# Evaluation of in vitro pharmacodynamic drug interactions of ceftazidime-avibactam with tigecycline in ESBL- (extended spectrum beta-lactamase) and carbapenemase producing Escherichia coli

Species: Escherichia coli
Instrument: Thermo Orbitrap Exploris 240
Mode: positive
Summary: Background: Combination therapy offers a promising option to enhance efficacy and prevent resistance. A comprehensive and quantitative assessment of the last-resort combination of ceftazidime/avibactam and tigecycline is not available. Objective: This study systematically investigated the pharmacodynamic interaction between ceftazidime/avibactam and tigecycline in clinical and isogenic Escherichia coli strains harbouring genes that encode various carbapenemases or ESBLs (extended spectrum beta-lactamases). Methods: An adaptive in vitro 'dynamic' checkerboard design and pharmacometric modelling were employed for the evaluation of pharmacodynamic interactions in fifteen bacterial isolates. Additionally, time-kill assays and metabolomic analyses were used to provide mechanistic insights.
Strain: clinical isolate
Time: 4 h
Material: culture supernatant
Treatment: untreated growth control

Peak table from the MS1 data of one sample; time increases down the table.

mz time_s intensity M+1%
876.6604 43 9.2e5 45
584.4726 43 9.1e5 34
438.3786 43 8.6e5 -
432.2588 43 7.7e5 -
568.4776 43 7.7e5 37
410.2535 43 7.6e5 -
597.7505 43 7.5e5 -
452.3943 43 7.5e5 -
352.3207 43 7.5e5 -
732.5454 43 7.5e5 -
843.5824 43 7.5e5 64
628.4987 43 7.3e5 35
371.2061 43 7.1e5 -
336.3257 43 6.6e5 -
672.5247 43 6.5e5 39
475.2971 43 6.2e5 -
420.2589 43 6.1e5 -
583.0752 43 6.0e5 126
341.1956 43 5.8e5 -
385.2218 43 5.7e5 -
265.1432 43 5.7e5 -
524.4515 43 5.6e5 -
680.4792 44 5.8e6 21
637.4675 44 4.6e6 71
269.1382 44 4.5e6 17
593.4414 44 4.5e6 62
703.5066 44 3.7e6 86
725.5198 44 3.2e6 81
241.1433 44 3.0e6 11
512.4153 44 2.9e6 31
527.4024 44 2.8e6 67
301.1643 44 2.0e6 -
424.3631 44 1.8e6 27
702.2125 44 1.7e6 63
769.5457 44 1.7e6 92
322.2010 44 1.6e6 21
257.1382 44 1.4e6 -
791.5589 44 1.3e6 98
744.5819 44 1.3e6 36
318.1909 44 1.2e6 -
526.4309 44 1.1e6 30
255.1225 44 9.8e5 -
813.5721 44 9.8e5 67
504.3234 44 9.5e5 -
728.5870 44 8.8e5 33
229.1433 44 8.8e5 -
658.5090 44 8.7e5 -
380.3369 44 8.6e5 -
306.1908 44 8.4e5 -
772.6131 44 8.0e5 56
684.5611 44 7.2e5 44
363.3103 44 6.7e5 -
850.2496 44 6.6e5 51
169.1222 44 6.1e5 -
209.1171 44 5.8e5 -
181.1222 44 5.7e5 -
860.6656 44 5.5e5 51
610.1833 44 5.5e5 59
227.1277 44 5.5e5 -
685.4344 44 5.4e5 45
415.2113 45 5.2e6 24
659.4807 45 4.4e6 68
615.4544 45 4.4e6 73
549.4155 45 3.6e6 62
536.1649 45 3.3e6 43
747.5328 45 2.5e6 70
291.1225 45 1.1e6 -
483.3763 45 9.8e5 57
776.2310 45 9.6e5 68
640.5349 45 8.0e5 38
816.6395 45 7.2e5 55
563.0683 45 6.9e5 106
552.4828 45 5.8e5 -
596.5091 45 5.7e5 45
533.7177 45 5.6e5 87
338.3415 46 3.2e6 28
268.2269 46 2.8e6 17
432.2379 46 1.5e6 -
505.8911 46 1.1e6 -
334.2350 46 7.6e5 -
548.3930 46 5.8e5 109
312.2531 47 3.2e6 17
387.1930 47 2.9e6 22
292.2269 47 2.6e6 20
298.2737 47 2.5e6 23
313.2483 47 1.8e6 19
280.2633 47 1.6e6 14
316.2843 47 1.6e6 23
228.1956 47 1.5e6 -
252.2320 47 1.3e6 -
336.2505 47 8.6e5 -
350.2300 47 7.5e5 -
240.1956 47 6.7e5 -
294.2425 48 5.0e6 23
310.2374 48 3.1e6 21
299.2326 48 2.7e6 -
344.2430 48 2.5e6 20
288.2531 48 2.3e6 18
314.2687 48 2.0e6 -
333.2170 48 1.7e6 22
328.2479 48 1.7e6 -
347.2326 48 1.7e6 21
309.2268 48 1.1e6 -
326.2323 48 8.5e5 -
298.3466 48 8.4e5 -
343.2112 48 8.3e5 -
279.2316 48 7.2e5 -
366.2251 48 6.9e5 -
266.2113 48 6.1e5 -
325.2006 48 6.0e5 -
277.2159 48 5.6e5 -
340.2229 49 6.2e6 15
370.2698 49 5.0e6 -
330.2636 49 2.2e6 -
278.2476 49 1.9e6 -
327.1911 49 1.7e6 -
226.1800 49 1.7e6 -
270.2426 49 1.3e6 -
200.1644 49 1.1e6 -
308.2219 49 1.0e6 -
186.1487 49 1.0e6 -
398.2283 49 9.2e5 -
172.1331 49 8.2e5 -
380.2541 49 7.8e5 -
244.1906 49 6.8e5 -
227.1753 50 6.3e6 11
356.2542 50 4.8e6 -
305.1858 50 4.0e6 -
315.2276 50 3.1e6 -
368.2543 50 2.9e6 -
158.1174 50 2.7e6 -
354.2385 50 2.5e6 -
261.1596 50 2.0e6 -
467.3225 50 2.0e6 -
331.2010 50 1.9e6 -
312.1746 50 1.7e6 -
341.2433 50 1.7e6 -
301.2120 50 1.7e6 -
181.1334 50 1.3e6 -
372.3469 50 1.1e6 -
270.3154 50 9.9e5 -
402.2387 50 8.7e5 -
315.1912 50 5.9e5 -
470.2969 51 6.0e6 -
213.1596 51 3.8e6 15
392.2541 51 3.3e6 -
511.3315 51 3.2e6 -
302.3051 51 2.4e6 -
230.2477 51 1.6e6 -
287.1962 51 1.1e6 -
432.2800 51 1.0e6 -
291.1700 51 1.0e6 -
359.1810 51 1.0e6 -
170.1174 51 9.5e5 -
487.3121 51 9.0e5 -
344.2173 51 7.5e5 -
381.2141 51 7.4e5 -
288.2896 51 7.2e5 -
402.2225 51 6.8e5 -
386.2284 51 5.8e5 -
520.3322 51 5.6e5 -
132.1017 52 5.8e6 -
257.1858 52 4.1e6 16
429.2705 52 1.2e6 -
612.3344 52 8.9e5 -
425.2756 52 7.3e5 -
385.2786 52 6.8e5 -
417.2165 52 5.9e5 -
529.2977 52 5.3e5 -
489.2371 52 1.1e6 -
553.8010 52 9.9e5 -
196.1160 52 9.0e5 -
511.2868 52 7.4e5 -
376.2551 53 9.5e5 -
561.7980 53 5.5e5 -
527.2819 54 8.9e5 -
497.2713 55 2.8e6 23
411.2599 55 1.9e6 20
364.1840 55 1.2e6 -
303.2138 55 1.0e6 -
324.1915 55 9.8e5 -
440.2500 55 9.3e5 -
397.2441 55 5.8e5 -
275.2075 56 6.5e6 14
118.0861 56 4.1e6 -
415.2548 56 3.6e6 26
191.1541 56 2.7e6 12
463.2885 56 2.6e6 26
374.2282 56 1.6e6 26
321.1806 56 1.2e6 -
479.2625 56 1.2e6 26
371.2285 56 1.1e6 -
328.1865 56 8.9e5 -
179.1541 56 6.7e5 -
165.1384 56 6.4e5 -
183.1126 56 5.9e5 -
433.2421 56 5.3e5 -
227.1388 57 2.9e6 -
270.1922 57 1.5e6 -
378.2132 57 8.0e5 -
243.1701 57 5.7e5 -
376.1863 58 3.3e6 17
255.1700 58 3.1e6 15
485.2601 58 2.8e6 -
479.2970 58 2.0e6 23
584.3281 58 2.0e6 -
340.1863 58 1.7e6 -
259.1649 58 1.6e6 -
360.1918 58 1.2e6 -
360.1584 58 1.1e6 -
151.1228 58 1.1e6 -
225.1232 58 9.1e5 -
201.1232 58 7.0e5 -
414.2345 58 5.9e5 -
243.1490 58 5.9e5 -
782.5370 59 2.7e6 53
318.2020 59 1.4e6 24
412.2228 59 9.5e5 -
584.3645 59 5.8e5 -
169.0969 59 5.8e5 -
441.2339 59 5.3e5 -
366.2359 60 5.7e6 20
683.4690 60 4.1e6 41
382.2099 60 3.4e6 19
471.2445 60 2.8e6 -
199.1803 60 2.5e6 15
376.2226 60 2.2e6 22
181.0970 60 2.2e6 11
709.4823 60 2.2e6 46
754.5057 60 1.7e6 32
505.3016 60 1.4e6 -
707.4663 60 1.4e6 25
316.1288 60 1.3e6 25
213.1232 60 1.3e6 -
428.2946 60 1.3e6 -
780.5215 60 1.3e6 52
380.1941 60 1.2e6 -
441.2971 60 1.1e6 -
185.1646 60 1.0e6 -
247.1109 60 1.0e6 -
183.1490 60 9.2e5 -
558.3277 60 9.0e5 -
684.4361 60 8.8e5 -
147.1126 60 8.8e5 -
449.2731 60 7.2e5 -
343.2355 60 7.0e5 -
770.5377 60 6.3e5 -
300.1549 60 5.9e5 -
228.4180 60 5.4e5 -
345.2510 60 5.4e5 -
295.1107 60 5.3e5 -
585.4325 60 5.3e5 -
669.4535 61 6.1e6 41
588.4322 61 5.9e6 34
491.2859 61 4.5e6 -
289.1542 61 4.1e6 13
510.3279 61 4.0e6 30
655.4378 61 3.8e6 34
657.4538 61 3.5e6 43
659.4693 61 3.1e6 42
586.3802 61 3.1e6 35
330.2384 61 2.8e6 22
461.2729 61 2.1e6 21
489.2735 61 1.7e6 24
364.2203 61 1.7e6 28
572.4008 61 1.6e6 30
532.3096 61 1.3e6 30
445.3014 61 1.3e6 -
693.4511 61 1.3e6 49
766.5058 61 1.3e6 45
482.2967 61 1.3e6 27
408.2490 61 1.1e6 -
548.2837 61 8.6e5 -
477.2466 61 8.6e5 29
195.0915 61 8.5e5 -
740.4904 61 7.0e5 -
570.3485 61 6.9e5 -
337.2229 61 6.9e5 -
620.3642 61 6.2e5 -
622.4165 61 6.1e5 -
329.2198 61 5.7e5 -
574.4169 61 5.5e5 -
691.4359 61 5.3e5 -
199.1075 62 4.3e6 7
643.4378 62 3.7e6 31
514.3228 62 3.2e6 -
394.2332 62 2.4e6 22
560.4008 62 2.4e6 32
360.2125 62 2.3e6 -
350.2045 62 2.2e6 22
261.1229 62 1.7e6 -
681.4510 62 1.3e6 39
246.1826 62 1.1e6 -
263.1385 62 1.0e6 -
641.4221 62 6.0e5 57
242.1861 63 3.3e6 15
366.1786 63 1.3e6 19
171.1490 63 1.1e6 -
653.4206 63 6.3e5 -
302.2071 63 5.5e5 -
268.1289 63 5.3e5 -
314.2071 64 4.0e6 15
326.2071 64 3.6e6 22
332.2176 64 3.4e6 19
199.1439 64 2.5e6 -
338.2045 64 2.5e6 17
354.1785 64 1.5e6 15
631.4378 64 9.9e5 39
336.1914 65 1.4e6 22
263.1422 65 1.0e6 -
665.4197 65 6.8e5 39
150.0581 65 2.1e6 -
544.3697 67 8.6e5 35
90.0548 69 2.3e6 -
155.0813 72 1.7e6 11
566.3653 72 5.3e5 -
132.0653 74 1.1e6 -
594.3971 75 5.4e5 -
120.0806 76 9.0e5 -
154.0861 77 3.0e6 -
305.3028 81 8.9e5 -
226.1548 81 5.8e5 -
90.0548 83 1.7e6 -
299.2326 83 6.0e5 -
354.2383 85 8.8e5 21
347.2325 85 6.1e5 26
132.1017 86 5.2e6 -
315.2275 86 1.1e6 -
144.9820 86 5.4e5 -
340.2227 87 4.9e6 16
370.2697 87 2.2e6 24
120.0805 87 7.2e5 -
341.2068 87 6.7e5 -
297.2168 88 1.9e6 15
154.0861 89 5.6e6 -
301.2118 89 2.8e6 18
283.2012 89 6.1e5 -
400.2803 89 5.4e5 -
327.1910 90 1.5e6 16
398.2281 90 6.8e5 -
356.2540 91 3.8e6 20
304.2995 91 3.5e6 -
195.1126 91 2.3e6 -
344.2435 91 1.2e6 -
252.1474 91 7.5e5 -
198.1486 91 5.6e5 -
144.1017 92 3.7e6 -
325.1753 92 2.5e6 -
365.1855 92 1.8e6 26
467.3222 92 1.3e6 25
239.1487 92 1.0e6 -
112.1119 92 9.9e5 -
386.2646 92 6.5e5 23
368.2540 92 4.2e6 19
287.1961 92 3.9e6 15
331.2012 92 3.9e6 23
335.1961 92 7.4e5 -
172.0425 93 5.8e6 -
192.1017 93 5.7e6 -
132.1017 93 5.2e6 -
191.1541 93 4.4e6 -
243.1701 93 4.1e6 -
202.0861 93 2.1e6 -
363.2274 93 2.0e6 20
311.1598 93 1.5e6 -
453.3066 93 1.5e6 25
294.1808 93 1.5e6 -
370.2333 93 1.3e6 -
397.2117 93 1.0e6 -
349.2118 93 9.9e5 20
372.2488 93 8.6e5 -
195.1225 93 8.4e5 -
339.1701 93 8.2e5 -
402.2384 93 7.7e5 -
179.1540 93 7.6e5 -
181.1333 93 7.4e5 -
167.0813 93 6.9e5 -
384.2488 93 6.9e5 -
295.1632 93 5.8e5 -
213.1232 94 4.5e6 -
178.0683 94 4.3e6 -
261.1230 94 3.0e6 -
302.3049 94 2.7e6 -
177.1384 94 2.7e6 -
323.1420 94 2.3e6 -
165.1384 94 2.2e6 -
273.1806 94 2.0e6 -
358.2332 94 1.9e6 -
187.1228 94 1.4e6 -
239.1388 94 1.1e6 -
148.1119 94 7.5e5 -
319.1685 94 6.2e5 -
288.2893 94 6.1e5 -
101.0789 95 4.0e6 -
230.2476 95 2.5e6 11
178.1337 95 1.4e6 -
163.1228 95 1.4e6 -
373.1965 95 1.2e6 -
120.0653 96 2.4e6 -
106.0497 96 1.1e6 -
